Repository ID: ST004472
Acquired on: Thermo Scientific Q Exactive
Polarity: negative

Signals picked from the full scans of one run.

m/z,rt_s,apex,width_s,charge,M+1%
141.017,84,3.6e5,76,-,-
111.020,84,2.9e5,27,1,6
98.024,84,1.7e5,46,-,-
119.035,84,8.4e4,22,-,-
129.055,85,3.7e5,33,1,10
179.038,85,2.1e5,2,-,-
156.990,87,9.8e4,65,-,-
221.104,90,1.2e5,75,-,-
208.934,97,2.8e5,43,-,-
95.952,100,4.2e5,54,-,-
235.953,100,2.7e5,41,-,-
80.916,105,1.0e5,59,-,-
79.957,106,9.5e4,54,-,-
250.981,108,9.1e4,44,-,-
78.918,109,8.4e4,58,-,-
122.975,109,1.1e5,47,-,-
276.029,111,8.0e4,48,-,-
509.329,116,2.4e5,15,-,-
273.127,117,3.3e5,7,2,26
500.101,117,9.7e4,7,1,26
259.111,117,1.7e5,6,-,-
299.946,117,1.5e5,11,1,19
100.946,117,3.3e5,10,-,-
300.938,118,1.5e5,11,-,-
302.137,118,8.6e4,6,2,39
100.004,118,2.2e5,54,-,-
295.129,118,2.2e5,6,2,33
649.124,118,9.7e4,10,-,-
493.335,119,1.2e5,6,1,36
479.319,119,6.6e5,14,1,30
308.137,119,3.0e5,8,2,34
239.997,119,1.9e5,14,-,-
477.304,119,1.8e5,13,1,33
321.210,119,1.5e5,10,1,20
527.303,119,1.2e5,9,1,28
666.058,119,1.0e5,12,-,-
215.997,119,9.5e4,9,-,-
305.049,119,9.3e4,13,1,18
541.319,119,8.7e4,16,1,31
534.301,119,4.3e5,9,-,-
505.335,119,2.4e5,12,-,-
288.122,119,2.3e5,7,-,-
506.270,119,1.5e5,8,-,-
308.001,119,1.2e5,54,-,-
307.111,119,9.5e4,9,-,-
105.920,120,1.6e5,8,-,-
239.067,120,8.8e4,11,-,-
337.205,120,4.2e5,10,1,16
456.274,120,2.8e5,7,1,25
294.182,120,2.3e5,9,1,11
287.114,120,1.1e5,6,2,31
96.960,120,8.3e4,8,-,-
307.194,120,8.1e4,11,-,-
362.969,120,8.1e4,8,-,-
279.163,121,3.4e5,10,1,14
289.129,121,2.9e5,7,2,34
295.111,121,2.0e5,9,2,34
491.319,121,1.8e5,11,1,32
315.127,121,1.7e5,6,2,32
332.174,121,1.5e5,7,2,44
535.305,121,1.3e5,8,1,17
281.626,121,9.8e4,6,-,-
506.338,121,9.3e4,10,-,-
216.994,121,8.8e4,5,-,-
353.200,121,6.3e5,10,1,17
323.189,121,1.3e5,9,-,-
268.982,121,1.3e5,7,-,-
312.973,121,9.6e4,8,-,-
463.288,121,8.9e4,9,-,-
218.986,122,1.4e5,8,-,-
310.989,122,1.1e5,3,-,-
425.257,122,1.1e5,8,1,25
381.231,122,2.0e5,10,-,-
212.979,122,1.9e5,6,-,-
103.921,122,8.3e4,7,-,-
341.205,122,1.7e5,9,-,-
303.127,122,1.5e5,9,-,-
281.059,122,4.0e5,6,2,29
316.134,122,2.5e5,9,2,39
172.991,122,1.3e5,13,-,-
310.135,122,1.1e5,8,-,-
387.184,122,1.0e5,9,-,-
481.298,123,5.9e5,9,1,33
168.989,123,1.9e5,6,-,-
637.359,123,1.3e5,4,1,42
262.975,123,1.1e5,7,-,-
373.169,123,1.0e5,8,-,-
651.375,123,1.0e5,4,1,39
623.343,123,9.1e4,4,1,51
397.226,123,2.8e5,9,-,-
162.982,123,1.5e5,6,-,-
309.628,123,8.1e4,7,-,-
353.215,123,1.8e5,10,-,-
250.144,124,5.6e5,10,-,-
301.129,124,2.1e5,10,-,-
417.210,124,2.1e5,7,1,23
441.252,124,1.2e5,8,-,-
535.282,124,4.6e5,8,1,33
327.190,124,3.3e5,9,-,-
315.136,124,3.2e5,7,-,-
547.282,124,2.9e5,6,1,46
309.127,124,1.8e5,10,-,-
337.184,124,1.5e5,8,1,23
328.183,124,1.5e5,7,-,-
434.308,124,1.5e5,6,1,30
296.621,124,1.4e5,9,-,-
267.109,124,1.4e5,5,-,-
183.010,124,1.4e5,9,-,-
328.064,124,1.2e5,11,-,-
249.149,124,1.0e5,8,-,-
495.314,124,9.3e4,11,-,-
532.264,124,8.4e4,3,-,-
323.168,124,2.2e5,8,1,19
308.119,125,2.9e5,6,2,35
296.119,125,4.3e5,7,-,-
309.153,125,1.9e5,7,1,20
323.124,125,1.2e5,5,2,29
316.116,125,9.4e4,9,-,-
246.075,125,9.1e4,6,-,-
339.044,125,8.4e4,10,-,-
283.110,125,5.0e5,6,1,16
299.158,125,1.0e5,8,-,-
324.992,125,8.8e4,3,-,-
483.168,126,3.2e5,9,1,25
299.148,126,2.7e5,8,1,23
653.300,126,5.7e5,6,1,42
421.226,126,3.3e5,13,1,26
299.629,126,1.3e5,5,2,42
283.137,126,1.2e5,7,-,-
537.324,126,9.6e4,5,1,34
310.988,126,9.4e4,5,-,-
510.333,126,8.0e4,16,-,-
307.158,126,2.2e5,6,1,14
297.127,127,2.9e5,10,2,38
497.293,127,1.0e5,8,-,-
304.135,127,1.2e5,5,-,-
293.620,127,1.1e5,4,-,-
815.485,127,2.7e5,6,1,63
813.470,127,1.0e5,6,-,-
866.315,127,9.5e4,5,1,47
236.096,127,8.3e4,6,-,-
341.179,127,8.2e4,6,-,-
291.614,128,5.2e5,6,2,30
317.212,128,9.3e4,5,-,-
285.614,128,4.3e5,6,2,36
264.066,128,8.9e4,7,-,-
324.132,129,1.7e5,10,-,-
280.612,129,4.2e5,6,2,33
223.134,129,2.1e5,8,1,15
287.619,129,8.9e4,5,-,-
297.243,129,1.6e5,7,1,20
247.082,129,8.6e4,7,-,-
327.164,129,8.6e4,6,-,-
239.013,130,1.5e5,13,-,-
791.485,130,1.4e5,5,1,45
314.975,130,1.2e5,16,-,-
268.997,130,8.9e4,9,-,-
373.180,130,4.4e5,5,1,25
432.221,130,3.4e5,5,1,26
298.072,130,2.1e5,8,1,19
290.083,130,1.1e5,5,2,37
304.116,130,8.0e4,14,-,-
551.267,130,8.6e4,5,1,33
447.133,131,1.3e5,5,1,26
116.907,131,1.2e5,10,-,-
262.095,131,9.6e4,5,2,41
352.158,131,8.4e4,12,-,-
307.627,131,1.7e5,7,-,-
293.612,131,1.0e5,12,-,-
281.619,131,9.4e4,6,2,53
255.087,131,3.8e5,5,2,26
303.109,131,1.9e5,6,2,29
209.118,131,1.4e5,6,-,-
282.020,132,1.6e5,6,-,-
451.273,132,8.7e4,5,-,-
393.044,132,8.5e4,4,-,-
249.078,132,3.2e5,5,2,28
118.904,132,1.2e5,9,-,-
300.619,132,1.1e5,17,-,-
497.167,133,7.2e5,5,1,26
387.160,133,1.2e5,6,-,-
241.072,133,6.5e5,5,2,25
371.280,133,1.2e5,12,-,-
207.102,133,9.9e4,6,-,-
343.248,133,2.7e5,5,1,21
239.129,133,2.5e5,8,1,14
234.064,133,1.4e5,5,2,30
483.151,133,1.2e5,6,1,27
321.220,133,9.2e4,6,-,-
207.012,134,1.9e5,8,-,-
513.288,134,9.7e4,11,-,-
323.129,134,1.1e5,9,-,-
269.131,135,2.2e5,5,-,-
247.072,135,1.1e5,6,2,29
590.388,135,1.0e5,5,1,42
185.027,135,1.8e5,6,-,-
341.269,135,2.3e5,5,1,22
221.083,135,9.0e4,6,-,-
299.259,136,3.9e5,5,1,18
313.238,136,3.3e5,5,1,19
